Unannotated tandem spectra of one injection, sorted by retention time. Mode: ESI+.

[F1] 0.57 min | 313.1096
HIGH (> 40 %): 150.0552
MID (10–40 %): 85.0286 / 151.0587
LOW (≤ 10 %): 81.0337 / 86.0319 / 97.0285 / 105.0183 / 109.0285 / 118.0864 / 122.0601 / 127.0391 / 145.0497 / 148.0394 / 152.0343

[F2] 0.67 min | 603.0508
HIGH (> 40 %): 201.0070 / 219.0178 / 244.9969 / 263.0073
MID (10–40 %): 173.0123 / 175.0279 / 186.9914 / 237.0282 / 281.1493 / 415.0186
LOW (≤ 10 %): 155.0016 / 205.0023 / 264.0105 / 371.0285

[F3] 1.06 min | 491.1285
HIGH (> 40 %): 418.1115
MID (10–40 %): 160.0390 / 161.0236 / 192.0670 / 330.0946 / 340.0798 / 419.1152
LOW (≤ 10 %): 163.0405 / 294.0779 / 312.0865 / 329.0878 / 386.0898 / 403.1190 / 464.2608

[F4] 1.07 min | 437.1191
HIGH (> 40 %): 138.0551 / 163.0391 / 166.0501 / 301.1000
MID (10–40 %): 139.0391 / 237.0076 / 258.0756 / 276.0904
LOW (≤ 10 %): 110.0614 / 149.0255 / 153.0656 / 167.0559 / 230.0849 / 255.0223

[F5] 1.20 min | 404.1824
HIGH (> 40 %): 168.0656 / 222.1130 / 239.1393
MID (10–40 %): 138.0567 / 140.0713 / 166.0513 / 196.0455 / 240.1459
LOW (≤ 10 %): 127.0408 / 153.0564 / 169.0704 / 208.0629 / 223.1183 / 332.0805

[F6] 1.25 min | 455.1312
HIGH (> 40 %): 138.0550 / 166.0500
MID (10–40 %): 96.0455 / 110.0603 / 139.0410 / 140.0720 / 152.0721 / 196.0600 / 203.0736 / 208.0603 / 276.0895 / 294.0997 / 304.0851 / 332.0823

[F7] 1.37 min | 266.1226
HIGH (> 40 %): 147.0442 / 204.1022
MID (10–40 %): 166.0501 / 205.1057
LOW (≤ 10 %): 84.9607 / 133.0625 / 136.0636 / 148.0495 / 167.0538 / 179.0318 / 204.0753 / 219.0209 / 233.1685 / 244.8896

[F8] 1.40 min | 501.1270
HIGH (> 40 %): 140.0683 / 189.0329
MID (10–40 %): 76.0225 / 104.0176 / 138.0550 / 143.0275 / 162.0242 / 166.0521 / 171.0242 / 217.0611 / 261.0585 / 266.1174
LOW (≤ 10 %): 86.0063 / 249.0900

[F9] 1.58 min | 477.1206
HIGH (> 40 %): 139.0629 / 210.0220 / 226.0173 / 263.0339
MID (10–40 %): 140.0708 / 152.0707 / 163.0416 / 181.0636 / 277.0047 / 297.0531 / 315.0201 / 315.0634 / 338.0717 / 404.1020

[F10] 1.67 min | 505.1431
HIGH (> 40 %): 160.0370 / 417.1274 / 505.1427
MID (10–40 %): 164.0362 / 166.0525 / 340.0795 / 367.0977 / 385.1016 / 418.1299 / 455.1060
LOW (≤ 10 %): 329.1159 / 386.1116 / 456.1177 / 487.1412

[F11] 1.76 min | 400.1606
HIGH (> 40 %): 163.0392 / 202.1075
MID (10–40 %): 123.1170 / 164.0428 / 177.0549
LOW (≤ 10 %): 140.0706 / 145.0286 / 145.0496 / 157.0135 / 171.0288 / 176.0707 / 196.0606 / 222.0767 / 384.0927

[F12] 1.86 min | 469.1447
HIGH (> 40 %): 138.0551 / 166.0501
MID (10–40 %): 110.0602 / 167.0536 / 171.0654 / 194.0449 / 226.0712
LOW (≤ 10 %): 111.0454 / 113.0962 / 139.0588 / 145.0629 / 153.0547 / 157.0498 / 227.0783

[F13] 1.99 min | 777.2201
HIGH (> 40 %): 166.0500 / 194.0449 / 196.0605 / 224.0555
MID (10–40 %): 181.0370 / 195.0485 / 212.0555 / 225.0593 / 242.0659
LOW (≤ 10 %): 110.0601 / 137.0473 / 153.0545 / 167.0534 / 197.0639

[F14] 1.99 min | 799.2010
HIGH (> 40 %): 185.0422 / 231.0477 / 426.1010
MID (10–40 %): 191.0554 / 203.0526 / 396.0903 / 427.1042
LOW (≤ 10 %): 166.0500 / 186.0458 / 209.9848 / 218.0426 / 232.0511 / 266.9818 / 409.0981

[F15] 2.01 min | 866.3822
HIGH (> 40 %): 493.2811
MID (10–40 %): 251.0701 / 494.2841
LOW (≤ 10 %): 84.0809 / 98.0965 / 100.0757 / 155.1180 / 169.1337 / 214.1914 / 265.0858 / 322.1433 / 348.1225 / 476.2560 / 495.2867

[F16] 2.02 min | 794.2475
HIGH (> 40 %): 196.0605 / 224.0556 / 242.0660
MID (10–40 %): 166.0500 / 181.0370 / 194.0449 / 212.0555 / 225.0594
LOW (≤ 10 %): 85.0285 / 137.0471 / 153.0545 / 197.0639 / 243.0694 / 447.3472

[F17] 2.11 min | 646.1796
HIGH (> 40 %): 287.0548
MID (10–40 %): 110.0602 / 288.0582
LOW (≤ 10 %): 128.0723 / 147.0444 / 254.1066 / 287.0257 / 646.1779

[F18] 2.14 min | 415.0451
HIGH (> 40 %): 84.9599 / 240.0181 / 268.0128
MID (10–40 %): 102.9703 / 216.1234 / 222.9918 / 241.0019 / 258.0285 / 286.0231 / 415.0452
LOW (≤ 10 %): 194.0127 / 215.0226 / 242.0334 / 387.0504

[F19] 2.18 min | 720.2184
HIGH (> 40 %): 230.1024
MID (10–40 %): 231.1056 / 299.0547 / 315.0491 / 458.1089 / 512.1183 / 574.1555
LOW (≤ 10 %): 85.0286 / 313.0341 / 327.0496 / 351.0505 / 368.0765 / 369.0685 / 575.1599

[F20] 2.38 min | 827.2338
HIGH (> 40 %): 409.0981
MID (10–40 %): 96.0183 / 97.0261 / 113.0209 / 127.0366 / 141.0522 / 157.0473 / 169.0472 / 185.0421 / 231.0475 / 246.0372 / 379.0875 / 410.1030 / 440.1164

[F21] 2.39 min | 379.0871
HIGH (> 40 %): 95.0104 / 96.0183 / 97.0261 / 113.0210 / 125.0210 / 127.0367 / 141.0523 / 157.0473 / 169.0472
MID (10–40 %): 83.0105 / 128.0447 / 139.0366 / 216.0271 / 379.0875

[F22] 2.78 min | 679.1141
HIGH (> 40 %): 385.0238 / 401.0184 / 403.0340
MID (10–40 %): 389.0186 / 404.0377 / 413.0182 / 419.0278 / 421.0438 / 431.0287 / 469.0440 / 487.0546
LOW (≤ 10 %): 375.0390 / 386.0256 / 402.0223

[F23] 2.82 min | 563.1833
HIGH (> 40 %): 311.0543 / 325.0700 / 337.0702 / 349.0709 / 379.0811 / 395.0751 / 405.0973 / 407.0840 / 423.1097 / 425.0862 / 441.1181 / 447.1098 / 497.1078 / 509.1533

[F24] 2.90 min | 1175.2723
HIGH (> 40 %): 599.1376
MID (10–40 %): 333.0366 / 435.0685 / 453.0785 / 600.1405
LOW (≤ 10 %): 321.0427 / 349.0388 / 350.0438 / 351.0471 / 381.0662 / 454.0823 / 497.1133 / 599.0484 / 601.1551

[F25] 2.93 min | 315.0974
HIGH (> 40 %): 217.0611
MID (10–40 %): 218.0644 / 315.0973
LOW (≤ 10 %): 130.1227

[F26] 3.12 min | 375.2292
HIGH (> 40 %): 375.2283
MID (10–40 %): 85.0286 / 190.1104 / 273.0519 / 343.0813
LOW (≤ 10 %): 129.0547 / 143.0034 / 161.0137 / 209.0314 / 218.0364 / 242.0375 / 264.0511 / 282.0613 / 336.1252

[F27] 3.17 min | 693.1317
HIGH (> 40 %): 385.0230 / 403.0341
MID (10–40 %): 299.0592 / 386.0339 / 401.0180 / 404.0385 / 419.0369 / 421.0531 / 469.0536 / 487.0644
LOW (≤ 10 %): 85.0293 / 383.0127 / 402.0273 / 547.3132

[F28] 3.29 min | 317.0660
HIGH (> 40 %): 257.0444
MID (10–40 %): 121.0284 / 258.0479
LOW (≤ 10 %): 257.0188 / 317.0687

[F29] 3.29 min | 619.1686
HIGH (> 40 %): 287.0546
MID (10–40 %): 313.0755 / 341.0658
LOW (≤ 10 %): 85.0296 / 287.0259 / 299.0553 / 313.0375 / 314.0797 / 329.0714 / 342.0692 / 395.0831 / 401.0962 / 423.0804 / 455.0983

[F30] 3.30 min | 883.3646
HIGH (> 40 %): 299.0553 / 369.1087 / 384.1442
MID (10–40 %): 315.1009 / 325.0387 / 341.1169 / 347.1272 / 368.1075 / 370.1167 / 385.1559 / 387.1254 / 401.1336 / 566.2247 / 728.2785

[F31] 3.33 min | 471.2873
HIGH (> 40 %): 327.0493 / 402.2275
MID (10–40 %): 367.1968 / 403.2326
LOW (≤ 10 %): 89.0603 / 147.1030 / 225.0949 / 237.0933 / 242.0957 / 299.0595 / 339.1986 / 349.1861 / 368.1993 / 471.2899

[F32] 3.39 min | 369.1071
HIGH (> 40 %): 124.0870 / 337.0795
MID (10–40 %): 236.1687 / 239.0470 / 264.1599 / 292.1595 / 338.0824 / 369.1067
LOW (≤ 10 %): 85.0291 / 176.1454 / 178.0522 / 188.0337 / 207.0681 / 274.1475

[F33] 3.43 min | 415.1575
HIGH (> 40 %): 271.0418
MID (10–40 %): 133.1026 / 140.0700 / 167.0332 / 227.0566 / 299.0589 / 304.1581 / 337.0767 / 371.1756 / 381.1024 / 399.1130
LOW (≤ 10 %): 276.1290 / 313.0961 / 355.0853

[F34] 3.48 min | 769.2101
HIGH (> 40 %): 194.0449 / 299.0541 / 315.0485 / 413.0864
MID (10–40 %): 311.0595 / 314.0649 / 327.0559 / 329.0656 / 339.0917 / 367.0866 / 368.0770 / 394.0926 / 395.0764 / 396.0805

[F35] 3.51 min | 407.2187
HIGH (> 40 %): 178.0864 / 362.1967
MID (10–40 %): 179.0902 / 363.2003 / 407.2181
LOW (≤ 10 %): 133.0624 / 163.0655 / 176.0734 / 192.0684 / 206.0812 / 344.1862 / 349.1950 / 372.1810 / 389.2133

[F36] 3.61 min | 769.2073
HIGH (> 40 %): 194.0448 / 299.0542 / 315.0548 / 368.0767 / 413.0882
MID (10–40 %): 287.0595 / 314.0659 / 327.0499 / 329.0649 / 367.0867 / 394.0924 / 395.0865 / 396.0738 / 414.0961

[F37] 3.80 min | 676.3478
HIGH (> 40 %): 170.0999 / 529.2941 / 530.2979
MID (10–40 %): 231.0438 / 272.1183 / 277.2201 / 334.2257 / 426.2681 / 511.2832
LOW (≤ 10 %): 111.0813 / 273.1251 / 409.2590 / 583.3170 / 601.3259

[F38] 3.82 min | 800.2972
HIGH (> 40 %): 312.0503 / 638.2430
MID (10–40 %): 331.1642 / 349.1707 / 575.2198 / 639.2448 / 640.2573
LOW (≤ 10 %): 294.0426 / 310.0761 / 322.0748 / 330.0656 / 365.1501 / 383.1603 / 509.2088

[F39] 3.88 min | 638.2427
HIGH (> 40 %): 312.0495 / 638.2418
MID (10–40 %): 219.0290 / 222.0589 / 240.0692 / 255.0291 / 268.0594 / 294.0406 / 330.0612 / 331.1571 / 349.1696 / 365.1460 / 383.1566 / 509.1971

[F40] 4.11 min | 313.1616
HIGH (> 40 %): 209.1150
MID (10–40 %): 210.1183
LOW (≤ 10 %): 84.9608 / 152.1456 / 178.0503 / 192.9142 / 194.1573 / 232.9316 / 236.1651 / 248.9011 / 266.9158

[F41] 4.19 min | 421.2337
HIGH (> 40 %): 178.0864 / 376.2123
MID (10–40 %): 179.0899 / 377.2156 / 421.2324
LOW (≤ 10 %): 163.0649 / 192.0682 / 206.0848 / 334.2086 / 344.1926 / 351.3074 / 363.2104 / 376.1688 / 405.3561

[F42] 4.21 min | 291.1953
HIGH (> 40 %): 81.0701 / 91.0544 / 93.0708 / 95.0856 / 105.0700 / 107.0857 / 109.0648 / 119.0856 / 121.1028 / 123.1169 / 135.0805 / 145.1017 / 273.1853 / 275.1997

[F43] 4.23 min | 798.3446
HIGH (> 40 %): 507.2502 / 573.2631 / 798.3469
MID (10–40 %): 363.1963
LOW (≤ 10 %): 184.0756 / 209.0557 / 261.1486 / 508.2594 / 574.2713 / 634.3260 / 635.3282 / 636.3068 / 637.3096 / 678.3103

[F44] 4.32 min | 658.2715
HIGH (> 40 %): 189.0246 / 529.2315 / 658.2737
MID (10–40 %): 225.0275 / 273.0502 / 300.0612 / 301.0452 / 530.2423
LOW (≤ 10 %): 120.0043 / 174.0155 / 217.0575 / 243.0387 / 282.0728 / 318.0708

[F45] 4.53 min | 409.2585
HIGH (> 40 %): 409.2574
LOW (≤ 10 %): 80.9486 / 86.0970 / 140.0695 / 158.1563 / 225.2222 / 261.1497 / 290.1779 / 317.1815 / 319.1980 / 322.3164 / 337.2087 / 363.2744 / 379.1763

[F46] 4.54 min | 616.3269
HIGH (> 40 %): 469.2736
MID (10–40 %): 170.1022 / 231.0463 / 272.1230 / 470.2785
LOW (≤ 10 %): 81.0709 / 109.1018 / 273.1284 / 277.2199 / 366.2524 / 471.2799 / 495.0660 / 496.2067 / 541.3042

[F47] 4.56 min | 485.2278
HIGH (> 40 %): 373.2353
MID (10–40 %): 134.9819 / 374.2395 / 469.2357 / 485.2274
LOW (≤ 10 %): 81.0706 / 90.9774 / 107.0863 / 119.0866 / 277.2203 / 317.2119 / 375.2478 / 391.2516

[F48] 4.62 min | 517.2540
HIGH (> 40 %): 405.2612 / 517.2528
MID (10–40 %): 134.9833 / 140.0701 / 406.2649 / 423.2801
LOW (≤ 10 %): 81.0707 / 184.0747 / 209.0201 / 271.0643 / 349.2378 / 351.1881 / 407.2733 / 455.8710

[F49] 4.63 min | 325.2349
HIGH (> 40 %): 98.9843
MID (10–40 %): 174.9922 / 325.2345
LOW (≤ 10 %): 81.0709 / 95.0865 / 250.9999 / 294.2109 / 308.2267

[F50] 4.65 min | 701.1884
HIGH (> 40 %): 147.0442
MID (10–40 %): 181.0496 / 331.0812 / 371.1131
LOW (≤ 10 %): 91.0547 / 119.0490 / 148.0476 / 320.9666 / 372.1184

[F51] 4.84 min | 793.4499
HIGH (> 40 %): 437.1936
MID (10–40 %): 379.2458 / 438.1970
LOW (≤ 10 %): 380.2492 / 439.2002

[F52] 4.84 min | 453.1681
HIGH (> 40 %): 453.1674
LOW (≤ 10 %): 81.0706 / 84.0814 / 93.0705 / 95.0861 / 107.0872 / 119.0866 / 131.0866 / 140.0701 / 214.1616 / 270.1479 / 280.1933 / 298.2021 / 413.2713

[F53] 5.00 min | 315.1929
HIGH (> 40 %): 149.0623 / 182.1209 / 200.1318
MID (10–40 %): 105.0350 / 136.1143 / 137.0983 / 150.0655 / 155.1093 / 164.1099 / 183.1241 / 256.1955
LOW (≤ 10 %): 95.0869 / 109.1028 / 211.1732

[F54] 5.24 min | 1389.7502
HIGH (> 40 %): 493.2304
MID (10–40 %): 156.9639 / 461.2041 / 494.2338
LOW (≤ 10 %): 124.9376 / 212.9899 / 462.2082

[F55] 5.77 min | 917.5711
HIGH (> 40 %): 551.2665 / 552.2720
MID (10–40 %): 517.2231 / 553.2774 / 639.2769 / 640.2817 / 917.5732
LOW (≤ 10 %): 479.2492 / 518.2255 / 537.2507 / 579.2488 / 589.2460 / 607.2559 / 621.2605

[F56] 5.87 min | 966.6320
HIGH (> 40 %): 259.1692
MID (10–40 %): 203.1068 / 260.1725
LOW (≤ 10 %): 188.0859 / 219.1023 / 219.1746

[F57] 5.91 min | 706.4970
HIGH (> 40 %): 439.2035 / 495.2662 / 551.3287 / 607.3915 / 663.4542
MID (10–40 %): 327.0779 / 383.1410 / 440.2071 / 496.2694 / 552.3319 / 608.3951 / 664.4577
LOW (≤ 10 %): 384.1444 / 576.5071

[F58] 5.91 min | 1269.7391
HIGH (> 40 %): 607.2920 / 608.2950
MID (10–40 %): 547.2705
LOW (≤ 10 %): 461.2328 / 548.2736 / 609.2976

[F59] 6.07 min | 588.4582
HIGH (> 40 %): 213.0760
MID (10–40 %): 139.0755 / 167.0705 / 185.0811 / 214.0794 / 269.1383
LOW (≤ 10 %): 121.0648 / 123.0806 / 149.0599 / 169.0862 / 195.0655 / 270.1416 / 275.2005 / 399.2746

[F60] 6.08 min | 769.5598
HIGH (> 40 %): 288.1592 / 334.1649 / 352.1760
MID (10–40 %): 242.1540 / 243.1375 / 260.1646 / 270.1488 / 306.1696 / 316.1544 / 335.1683 / 353.1796 / 408.2386
LOW (≤ 10 %): 289.1672 / 409.2419

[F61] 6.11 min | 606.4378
HIGH (> 40 %): 217.1223 / 258.1488 / 276.1592 / 336.1808 / 434.2903 / 606.4365
MID (10–40 %): 149.0983 / 189.1279 / 235.1331 / 275.2001 / 322.1649 / 364.1755 / 435.3018 / 547.2712

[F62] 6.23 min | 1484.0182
HIGH (> 40 %): 797.5184
MID (10–40 %): 184.0761 / 519.2940 / 798.5237
LOW (≤ 10 %): 79.0550 / 81.0707 / 85.0292 / 93.0709 / 95.0864 / 134.9834 / 520.3048 / 597.4970 / 709.4879 / 799.5374

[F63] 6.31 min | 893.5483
HIGH (> 40 %): 539.2421
MID (10–40 %): 540.2452 / 893.5582
LOW (≤ 10 %): 510.2156 / 524.2218 / 539.1271 / 539.1668 / 541.2553 / 614.2750 / 615.2552 / 616.2739

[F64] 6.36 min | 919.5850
HIGH (> 40 %): 581.2780 / 640.2906 / 641.2985 / 642.3029 / 919.5933
MID (10–40 %): 137.0613 / 277.1840 / 504.2583 / 565.2560 / 566.2545 / 582.2814 / 595.2701 / 609.2742 / 610.2854

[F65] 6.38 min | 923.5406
HIGH (> 40 %): 537.2263 / 538.2296
MID (10–40 %): 645.2675 / 646.2797 / 923.5446
LOW (≤ 10 %): 81.0703 / 95.0863 / 349.2049 / 406.1931 / 537.1476 / 539.2473 / 556.2014 / 613.2513 / 614.2531

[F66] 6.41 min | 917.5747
HIGH (> 40 %): 503.2444 / 521.2579 / 565.2452 / 579.2611 / 580.2654 / 607.2570 / 639.2817 / 640.2872
MID (10–40 %): 465.2276 / 504.2477 / 552.2737 / 566.2488 / 641.2955 / 917.5756

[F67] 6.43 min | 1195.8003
HIGH (> 40 %): 533.2549 / 549.2498 / 550.2524
MID (10–40 %): 534.2635 / 592.2806 / 593.2823 / 609.2831 / 610.2765
LOW (≤ 10 %): 307.8313 / 382.7211 / 597.6860 / 658.0668 / 661.3086 / 1063.4902

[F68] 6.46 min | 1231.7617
HIGH (> 40 %): 219.1746
MID (10–40 %): 220.1808 / 259.1693 / 260.1727 / 261.1800 / 301.1826 / 369.2104 / 1198.7881 / 1199.7953
LOW (≤ 10 %): 203.1094 / 370.2137 / 413.2353 / 631.4030 / 937.5783

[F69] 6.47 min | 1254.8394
HIGH (> 40 %): 259.1694
MID (10–40 %): 203.1092 / 219.1044 / 219.1746 / 260.1768
LOW (≤ 10 %): 163.0413 / 163.1132 / 217.1614 / 377.4115 / 455.0950 / 521.3289 / 534.5772 / 1073.8823 / 1153.8353

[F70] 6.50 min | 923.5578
HIGH (> 40 %): 537.2269
MID (10–40 %): 538.2294 / 645.2692 / 646.2724 / 923.5637
LOW (≤ 10 %): 81.0704 / 95.0863 / 539.2425 / 551.2145 / 556.2061 / 581.2267 / 613.2448 / 614.2559 / 627.5444

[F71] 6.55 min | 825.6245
HIGH (> 40 %): 334.1649 / 352.1760
MID (10–40 %): 242.1545 / 260.1644 / 262.2531 / 270.1489 / 288.1591 / 306.1695 / 316.1544 / 335.1682 / 353.1790
LOW (≤ 10 %): 261.1519 / 289.1641 / 298.1440

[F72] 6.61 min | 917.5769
HIGH (> 40 %): 503.2444 / 565.2451 / 579.2592 / 607.2540 / 639.2815 / 917.5735
MID (10–40 %): 465.2290 / 504.2484 / 521.2559 / 552.2719 / 580.2646 / 640.2855 / 885.5549 / 886.5572

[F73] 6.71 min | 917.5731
HIGH (> 40 %): 503.2447 / 504.2474 / 565.2444 / 579.2605 / 580.2646 / 607.2552 / 639.2824 / 640.2846 / 885.5547
MID (10–40 %): 521.2571 / 547.2342 / 552.2725 / 886.5554 / 917.5712

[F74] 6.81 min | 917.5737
HIGH (> 40 %): 503.2441 / 565.2448 / 579.2603 / 580.2649 / 607.2554 / 639.2805 / 885.5523
MID (10–40 %): 465.2297 / 504.2479 / 521.2543 / 547.2347 / 552.2736 / 886.5600 / 917.5792

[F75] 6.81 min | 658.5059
HIGH (> 40 %): 658.5020
MID (10–40 %): 546.3757
LOW (≤ 10 %): 126.9551 / 153.9572 / 225.0786 / 227.0951 / 267.1857 / 416.2472 / 434.2526 / 435.2627 / 520.9644 / 547.3812 / 548.3870

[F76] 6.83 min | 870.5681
HIGH (> 40 %): 533.2548 / 593.2759
MID (10–40 %): 459.2176 / 534.2576 / 592.2681 / 594.2792
LOW (≤ 10 %): 460.2247 / 461.2320 / 492.2523 / 505.2173 / 519.2384

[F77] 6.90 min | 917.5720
HIGH (> 40 %): 503.2447 / 565.2450 / 579.2584 / 580.2650 / 589.2478 / 607.2565 / 639.2775 / 885.5530 / 886.5560
MID (10–40 %): 504.2470 / 521.2528 / 547.2355 / 552.2719 / 608.2556

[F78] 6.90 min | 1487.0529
HIGH (> 40 %): 539.2419 / 540.2447
MID (10–40 %): 893.5577 / 894.5574
LOW (≤ 10 %): 539.1661 / 541.2495 / 615.2709 / 616.2698 / 895.5739

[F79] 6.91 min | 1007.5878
HIGH (> 40 %): 939.6022 / 940.6043
MID (10–40 %): 683.3622
LOW (≤ 10 %): 81.0712 / 85.0291 / 347.1023 / 405.1457 / 521.3159 / 529.4744 / 659.3719 / 660.3755 / 688.1574 / 699.3691 / 941.6161

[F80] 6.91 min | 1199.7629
HIGH (> 40 %): 219.1747 / 1199.7753
MID (10–40 %): 220.1810
LOW (≤ 10 %): 203.1455 / 540.6509 / 717.7224 / 745.5574 / 900.2813 / 921.5991 / 1012.5315

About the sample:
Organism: Zea mays
Mass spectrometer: Q-Exactive
Preparation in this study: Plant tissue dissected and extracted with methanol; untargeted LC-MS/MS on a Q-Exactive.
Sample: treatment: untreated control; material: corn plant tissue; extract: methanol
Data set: Corn-Bacillus Interaction V
